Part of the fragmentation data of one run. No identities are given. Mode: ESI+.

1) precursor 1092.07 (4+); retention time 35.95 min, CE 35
412.22; 20
425.98; 81
768.15; 8
768.88; 33
888.46; 33
1033.84; 62
1056.99; 22
1057.62; 17
1058.32; 86
1062.53; 100
1073.73; 43
1074.55; 42
1154.17; 8
1362.23; 11
1392.96; 82
1405.18; 72
1411.65; 26
1522.91; 45
1648.35; 17

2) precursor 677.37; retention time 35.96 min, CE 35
236.25; 16
360.16; 38
383.66; 22
417.98; 73
465.48; 20
471.33; 16
509.90; 100
516.20; 9
545.52; 29
605.15; 16
617.17; 30
631.30; 32
633.06; 11
659.23; 56
660.18; 62

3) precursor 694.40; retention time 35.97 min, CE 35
229.29; 7
243.26; 7
261.45; 8
272.63; 5
291.43; 15
352.79; 51
353.43; 41
358.96; 15
429.18; 26
455.27; 8
471.61; 15
472.44; 10
497.01; 100
658.86; 33
659.52; 20
663.38; 6
675.99; 33
676.71; 11

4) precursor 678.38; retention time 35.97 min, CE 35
201.12; 29
205.29; 27
409.48; 17
450.88; 81
459.96; 12
475.40; 21
504.37; 56
516.23; 36
551.51; 27
587.93; 32
588.86; 23
606.04; 7
631.93; 5
634.92; 9
660.26; 76
661.32; 100

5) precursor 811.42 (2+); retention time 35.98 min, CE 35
666.14; 13
680.25; 50
681.06; 12
722.88; 16
728.11; 6
736.90; 100
737.94; 5
788.45; 15
793.68; 12
1066.57; 7
1164.47; 5
1165.51; 12
1166.64; 5
1222.50; 9

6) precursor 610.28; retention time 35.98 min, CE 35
174.17; 5
195.09; 16
196.13; 5
236.18; 8
365.17; 11
366.22; 12
368.25; 11
369.24; 11
397.23; 74
398.25; 99
435.34; 6
436.24; 14
437.17; 13
448.23; 94
449.28; 100
577.26; 11
578.25; 34
592.23; 5

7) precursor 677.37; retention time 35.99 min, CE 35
276.78; 88
307.44; 25
361.08; 39
363.42; 100
397.20; 34
443.17; 25
467.47; 43
504.72; 33
528.91; 29
554.04; 93
570.40; 75
578.27; 25
657.90; 25
658.76; 67
659.36; 30

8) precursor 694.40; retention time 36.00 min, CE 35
215.23; 8
260.92; 29
311.21; 10
335.37; 11
353.22; 40
386.48; 8
429.30; 21
497.21; 33
513.36; 11
514.73; 20
571.21; 15
632.45; 8
648.74; 8
659.11; 100
676.64; 18
678.47; 9

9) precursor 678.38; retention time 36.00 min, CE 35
207.33; 52
221.29; 74
232.08; 20
264.93; 22
373.02; 61
427.32; 23
428.40; 33
434.08; 19
452.96; 37
467.14; 31
475.23; 32
505.42; 21
506.12; 23
507.26; 97
534.97; 23
538.80; 79
605.96; 23
629.92; 58
658.30; 92
660.23; 100
661.17; 55
674.37; 58

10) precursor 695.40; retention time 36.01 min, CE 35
231.28; 13
351.80; 33
357.30; 22
398.48; 12
420.29; 22
443.19; 39
467.39; 10
498.23; 18
515.68; 61
554.63; 22
597.43; 100
603.24; 26
605.57; 28
615.93; 37
629.77; 25
645.85; 55
649.26; 26
659.16; 10
660.55; 12
667.60; 34
676.90; 25
678.15; 37

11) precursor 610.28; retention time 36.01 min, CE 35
195.21; 14
196.08; 7
236.28; 8
365.28; 8
366.27; 12
368.26; 5
369.28; 11
397.20; 47
398.22; 100
436.24; 9
437.25; 9
448.16; 55
449.21; 92
577.28; 7
578.36; 33
593.29; 5

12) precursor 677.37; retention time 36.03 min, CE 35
242.36; 10
279.13; 18
331.22; 22
345.39; 82
348.14; 25
365.32; 15
421.32; 17
465.39; 27
497.29; 11
515.45; 17
538.38; 28
546.94; 24
553.80; 100
559.30; 66
587.76; 27
591.69; 75
604.39; 17
629.29; 47
632.85; 14
641.20; 20
655.88; 57
659.32; 44

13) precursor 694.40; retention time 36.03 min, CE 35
335.27; 67
347.28; 68
353.04; 57
397.06; 11
437.02; 17
441.01; 12
497.11; 100
512.85; 14
514.17; 42
514.83; 14
532.27; 45
607.40; 14
634.57; 19
639.97; 13
641.97; 49
658.92; 46
661.95; 69
663.00; 61
671.93; 18
674.07; 31
676.53; 42
684.99; 28

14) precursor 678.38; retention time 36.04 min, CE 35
357.25; 43
369.15; 81
448.50; 59
492.30; 22
502.89; 36
505.30; 18
578.98; 34
587.63; 75
589.79; 40
649.15; 100
660.22; 38
661.30; 31

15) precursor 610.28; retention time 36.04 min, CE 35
195.09; 17
236.18; 10
365.17; 11
366.17; 9
368.21; 11
369.28; 7
397.21; 86
398.24; 76
436.24; 11
437.24; 8
448.22; 100
449.20; 75
577.23; 13
578.29; 26
592.39; 4

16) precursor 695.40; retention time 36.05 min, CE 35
329.26; 36
407.30; 19
439.96; 10
448.34; 65
481.64; 44
485.72; 24
496.87; 12
498.35; 16
524.38; 41
563.33; 12
564.70; 32
597.48; 79
605.41; 92
628.29; 23
632.16; 14
635.21; 28
660.23; 40
663.25; 10
664.39; 6
667.17; 10
677.35; 100
678.01; 18

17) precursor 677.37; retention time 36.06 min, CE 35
245.25; 38
282.77; 100
373.38; 16
404.07; 46
421.62; 21
423.29; 16
448.34; 35
465.34; 10
475.36; 56
490.02; 31
501.13; 64
533.53; 20
608.35; 56
616.14; 29
617.13; 17
619.76; 27
635.49; 34
645.36; 63
659.18; 81

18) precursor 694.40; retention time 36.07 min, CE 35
225.33; 26
261.14; 29
320.62; 19
327.33; 31
339.93; 14
349.28; 38
397.19; 15
415.09; 63
428.88; 67
439.02; 33
449.54; 30
497.34; 52
513.08; 48
514.57; 35
531.06; 52
548.80; 31
577.39; 39
659.12; 87
659.74; 64
661.91; 100
663.75; 40
677.11; 18

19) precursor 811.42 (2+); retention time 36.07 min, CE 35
666.29; 11
680.21; 38
680.91; 13
722.80; 10
728.16; 6
736.93; 100
788.31; 12
788.97; 5
793.62; 6
1066.47; 6
1164.69; 6
1165.53; 14
1166.51; 5
1221.73; 4
1222.58; 5

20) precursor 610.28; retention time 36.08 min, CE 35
195.23; 13
196.31; 8
236.25; 6
237.13; 5
365.21; 6
366.31; 11
368.23; 7
369.19; 11
397.17; 48
398.18; 100
436.21; 6
437.14; 13
448.15; 52
449.16; 96
578.22; 39
592.16; 5

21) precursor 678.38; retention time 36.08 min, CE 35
219.30; 16
347.40; 42
409.17; 38
425.48; 10
435.67; 45
448.98; 10
453.46; 24
467.34; 18
515.28; 26
537.73; 9
548.08; 20
610.47; 12
611.20; 7
660.16; 100
661.28; 61

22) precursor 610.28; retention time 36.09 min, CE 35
195.18; 13
196.16; 4
236.14; 7
365.17; 7
366.20; 16
368.25; 5
369.20; 8
397.21; 42
398.33; 96
436.29; 5
437.16; 9
448.23; 44
449.31; 100
577.43; 4
578.24; 37

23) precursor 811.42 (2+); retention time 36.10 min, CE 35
666.16; 9
666.78; 6
680.24; 42
680.97; 13
722.74; 13
736.89; 100
788.52; 16
793.67; 8
1066.42; 7
1164.50; 7
1165.56; 16
1166.61; 5
1222.55; 10

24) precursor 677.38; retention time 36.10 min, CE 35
275.95; 15
335.78; 25
457.08; 9
479.58; 21
567.88; 58
570.21; 16
589.01; 32
607.07; 6
618.86; 79
619.54; 10
631.28; 18
632.45; 21
645.49; 7
656.06; 100
659.19; 78

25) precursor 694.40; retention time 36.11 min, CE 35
261.37; 18
320.38; 26
321.02; 12
328.91; 36
351.04; 23
379.12; 69
410.95; 24
451.45; 20
485.24; 87
487.76; 29
517.18; 15
532.39; 48
547.44; 17
548.65; 100
566.52; 14
573.93; 31
604.07; 19
608.69; 37
648.43; 48
662.83; 34
666.39; 46

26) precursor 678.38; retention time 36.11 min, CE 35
330.22; 21
360.71; 51
422.75; 29
445.46; 16
467.26; 50
468.24; 8
487.96; 100
502.17; 26
505.81; 49
516.55; 20
531.43; 7
537.48; 64
598.12; 12
609.15; 22
614.09; 17
631.36; 17
642.40; 5
660.35; 48
661.34; 41

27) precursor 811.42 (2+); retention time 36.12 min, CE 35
666.44; 16
679.79; 12
680.44; 60
722.99; 14
728.00; 5
736.74; 100
737.41; 41
788.45; 27
793.14; 7
793.95; 9
801.97; 5
995.44; 5
1065.45; 4
1066.47; 7
1164.59; 7
1165.54; 17
1166.60; 5
1221.56; 4
1222.52; 9

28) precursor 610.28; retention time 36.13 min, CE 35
195.11; 16
196.15; 7
236.13; 8
237.21; 5
365.13; 7
366.18; 13
368.16; 7
369.20; 10
397.22; 54
398.28; 94
435.20; 5
436.17; 10
437.10; 12
448.18; 51
449.30; 100
577.17; 5
578.24; 39
592.25; 5

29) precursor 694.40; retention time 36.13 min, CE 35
265.25; 54
280.63; 89
311.44; 55
321.04; 36
466.88; 35
496.21; 32
497.37; 100
506.17; 15
514.50; 24
532.34; 29
535.26; 12
565.80; 56
568.27; 22
569.08; 32
631.06; 25
635.03; 25
636.28; 17
645.17; 31
648.11; 65
659.59; 14
682.86; 57
685.36; 58

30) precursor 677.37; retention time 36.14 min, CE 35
342.34; 26
434.84; 74
465.16; 29
472.11; 10
499.72; 80
505.36; 14
515.34; 30
522.08; 56
534.47; 13
545.26; 32
554.85; 24
641.09; 8
645.23; 12
659.36; 100
662.19; 60

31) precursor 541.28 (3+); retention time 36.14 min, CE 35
491.35; 11
497.84; 7
509.67; 7
679.98; 7
736.56; 100

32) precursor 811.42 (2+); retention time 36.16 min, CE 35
666.36; 13
680.18; 40
680.88; 13
722.77; 11
723.48; 5
728.04; 4
736.90; 100
737.91; 6
788.51; 17
793.71; 11
1066.43; 6
1164.38; 6
1165.55; 16
1166.56; 7
1222.60; 7

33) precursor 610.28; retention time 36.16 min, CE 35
195.11; 17
196.20; 7
236.13; 5
237.14; 5
337.21; 5
365.04; 5
366.23; 12
368.20; 5
369.25; 10
397.22; 54
398.27; 90
436.25; 7
437.29; 10
448.21; 59
449.22; 100
578.36; 32
592.21; 5
593.27; 6

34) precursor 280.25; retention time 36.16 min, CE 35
118.25; 8
249.01; 100

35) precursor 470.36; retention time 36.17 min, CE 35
185.33; 10
195.34; 12
214.33; 8
274.37; 9
347.26; 36
378.63; 13
382.23; 16
389.85; 11
410.78; 15
424.99; 97
426.40; 10
429.53; 26
434.46; 30
435.17; 38
441.44; 12
446.38; 42
447.39; 16
448.09; 35
452.21; 100
453.29; 18
455.19; 13
461.28; 17

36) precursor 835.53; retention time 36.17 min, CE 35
472.30; 12
515.31; 13
573.61; 9
592.01; 10
667.46; 12
682.34; 12
683.35; 21
695.73; 46
696.60; 17
739.73; 10
743.78; 22
752.93; 49
753.94; 27
760.36; 9
761.48; 28
794.19; 61
795.00; 48
799.51; 19
802.95; 100
804.07; 13
820.77; 11
826.42; 12

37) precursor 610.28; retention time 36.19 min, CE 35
195.12; 17
196.12; 7
236.17; 10
237.34; 6
365.31; 7
366.24; 11
368.20; 8
369.21; 8
397.21; 62
398.21; 100
436.25; 9
437.24; 12
448.15; 75
449.16; 97
577.26; 9
578.24; 32
592.29; 5

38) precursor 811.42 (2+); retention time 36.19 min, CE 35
308.29; 4
665.92; 8
666.56; 13
680.23; 56
680.95; 18
722.95; 19
728.04; 8
736.75; 100
737.41; 29
738.05; 5
788.46; 28
793.63; 14
1065.46; 5
1066.47; 9
1164.62; 14
1165.55; 19
1166.61; 7
1222.56; 9

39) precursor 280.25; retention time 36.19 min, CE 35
118.21; 10
249.03; 100

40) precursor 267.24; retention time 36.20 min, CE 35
95.33; 9
147.20; 11
167.11; 8
171.12; 14
202.70; 23
207.17; 10
209.28; 12
211.22; 11
221.06; 20
224.15; 24
225.78; 41
231.43; 8
236.36; 17
237.96; 17
239.11; 58
239.99; 27
249.10; 100
250.11; 75
251.24; 9
257.47; 47
258.28; 22
267.14; 9

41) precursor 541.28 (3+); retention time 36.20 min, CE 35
491.26; 12
509.73; 8
525.60; 5
736.49; 100

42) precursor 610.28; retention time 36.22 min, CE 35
195.17; 17
196.22; 5
236.20; 7
237.23; 4
365.20; 13
366.21; 12
368.28; 7
369.13; 8
397.16; 79
398.21; 100
436.13; 12
437.20; 12
448.15; 71
449.18; 96
577.45; 11
578.24; 28

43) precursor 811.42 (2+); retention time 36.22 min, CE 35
666.19; 13
666.91; 5
680.21; 50
680.99; 14
722.82; 8
728.14; 6
736.34; 15
737.00; 100
737.82; 4
788.31; 12
788.92; 10
793.21; 5
793.88; 7
1066.52; 6
1164.49; 9
1165.44; 13
1166.56; 6
1222.57; 7

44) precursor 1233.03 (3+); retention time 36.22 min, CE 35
519.31; 9
700.12; 8
718.17; 9
946.13; 20
1003.87; 11
1077.60; 14
1087.28; 18
1092.42; 13
1126.47; 12
1179.36; 26
1212.59; 8
1366.54; 100
1415.90; 22
1417.11; 10
1481.36; 10
1489.54; 74
1589.15; 19
1595.40; 10
1629.28; 17
1630.75; 18
1638.26; 28
1653.52; 13

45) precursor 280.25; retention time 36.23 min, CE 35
118.27; 9
249.05; 100

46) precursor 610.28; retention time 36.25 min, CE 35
195.15; 15
196.15; 7
236.24; 9
237.17; 4
365.21; 7
366.21; 11
368.18; 6
369.32; 11
397.25; 56
398.27; 100
436.22; 6
437.22; 14
448.20; 57
449.19; 100
577.30; 5
578.27; 37
592.20; 6

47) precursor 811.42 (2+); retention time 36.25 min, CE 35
666.20; 7
680.36; 62
722.78; 13
728.14; 8
736.30; 11
736.97; 100
788.50; 19
793.57; 8
1066.47; 6
1164.56; 7
1165.55; 18
1166.48; 5
1222.57; 9

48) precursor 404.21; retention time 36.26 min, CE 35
386.98; 100

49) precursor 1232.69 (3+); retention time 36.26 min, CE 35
700.23; 15
911.07; 10
964.96; 10
1054.37; 13
1086.45; 57
1092.56; 46
1126.54; 11
1135.56; 14
1176.69; 12
1187.49; 12
1211.99; 59
1267.56; 10
1337.92; 15
1366.55; 86
1367.40; 16
1416.43; 65
1489.75; 100
1595.19; 15
1629.05; 35
1638.47; 12
1717.40; 9
1727.29; 16

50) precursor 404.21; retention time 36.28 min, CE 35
386.15; 8
387.09; 100

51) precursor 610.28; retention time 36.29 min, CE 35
195.12; 15
196.16; 6
224.11; 5
236.18; 8
365.25; 9
366.22; 15
368.18; 8
369.17; 11
397.19; 63
398.19; 100
436.18; 9
437.14; 12
448.17; 66
449.17; 94
577.43; 7
578.40; 40
592.29; 5

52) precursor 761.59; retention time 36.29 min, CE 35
276.20; 15
327.31; 13
423.32; 16
478.32; 50
479.57; 14
483.06; 16
496.43; 100
504.48; 54
505.53; 25
522.07; 27
550.84; 15
575.32; 12
577.57; 15
620.63; 14
625.37; 21
635.18; 8
638.34; 22
674.05; 18
697.08; 19
714.88; 22
743.71; 31
759.03; 8

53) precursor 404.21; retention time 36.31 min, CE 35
386.98; 100

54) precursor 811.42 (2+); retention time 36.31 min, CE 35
666.16; 19
680.17; 54
680.94; 16
722.75; 14
727.96; 7
736.40; 43
737.05; 100
737.98; 5
788.25; 18
789.01; 7
793.21; 7
794.01; 8
1065.50; 5
1066.54; 8
1164.50; 11
1165.52; 19
1166.57; 5
1222.46; 9

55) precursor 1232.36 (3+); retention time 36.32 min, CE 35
421.41; 14
526.34; 12
718.30; 12
853.44; 8
865.33; 15
1086.49; 21
1092.52; 20
1212.14; 29
1366.24; 67
1366.87; 100
1368.03; 9
1375.13; 7
1415.80; 41
1416.66; 22
1431.32; 6
1489.74; 72
1535.83; 11
1580.70; 6
1594.82; 14
1596.57; 8
1629.91; 19
1638.33; 19

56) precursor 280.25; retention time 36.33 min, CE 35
118.26; 13
248.55; 15
249.15; 100

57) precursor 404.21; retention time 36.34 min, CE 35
386.98; 100

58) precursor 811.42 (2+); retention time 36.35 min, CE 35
666.48; 16
680.18; 56
680.90; 20
722.75; 17
723.42; 6
727.75; 5
736.42; 40
737.02; 100
788.24; 16
788.95; 10
793.54; 9
995.52; 5
1065.42; 5
1066.45; 11
1164.50; 10
1165.52; 18
1166.55; 7
1221.53; 6
1222.54; 9

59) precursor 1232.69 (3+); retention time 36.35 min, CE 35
478.38; 7
526.26; 34
717.89; 21
810.89; 32
986.04; 30
1092.18; 67
1156.53; 36
1193.68; 23
1301.19; 9
1307.64; 30
1366.25; 100
1367.37; 16
1416.23; 6
1418.11; 12
1489.18; 34
1489.81; 34

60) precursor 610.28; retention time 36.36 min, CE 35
195.18; 14
196.20; 5
236.24; 10
237.29; 5
365.25; 10
366.26; 16
368.21; 9
369.23; 13
397.24; 79
398.22; 100
436.17; 11
437.27; 11
448.17; 82
449.18; 98
577.32; 11
578.23; 35
593.15; 5

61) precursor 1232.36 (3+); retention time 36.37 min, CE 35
544.04; 9
594.25; 8
673.35; 7
821.48; 15
865.23; 31
903.95; 9
964.18; 23
1076.93; 11
1087.02; 51
1092.43; 28
1135.78; 24
1212.13; 20
1265.11; 6
1366.65; 100
1382.73; 10
1416.11; 83
1489.82; 47
1490.49; 32
1542.11; 7
1580.94; 16
1628.70; 18
1629.77; 11

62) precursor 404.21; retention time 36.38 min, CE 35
386.37; 8
387.08; 100

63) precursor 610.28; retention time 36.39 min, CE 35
174.12; 4
195.13; 18
196.16; 5
236.15; 10
237.21; 4
365.19; 10
366.21; 13
368.16; 9
369.14; 9
397.17; 71
398.23; 96
436.16; 10
437.21; 10
448.15; 76
449.16; 100
577.25; 9
578.22; 31
592.35; 4

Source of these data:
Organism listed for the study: Spinacia oleracea
MS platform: LTQ-FT (Thermo Fisher Scientific)
Sample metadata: tissue: leaf; organism: Spinacia oleracea; cultivar: Nihon
Title: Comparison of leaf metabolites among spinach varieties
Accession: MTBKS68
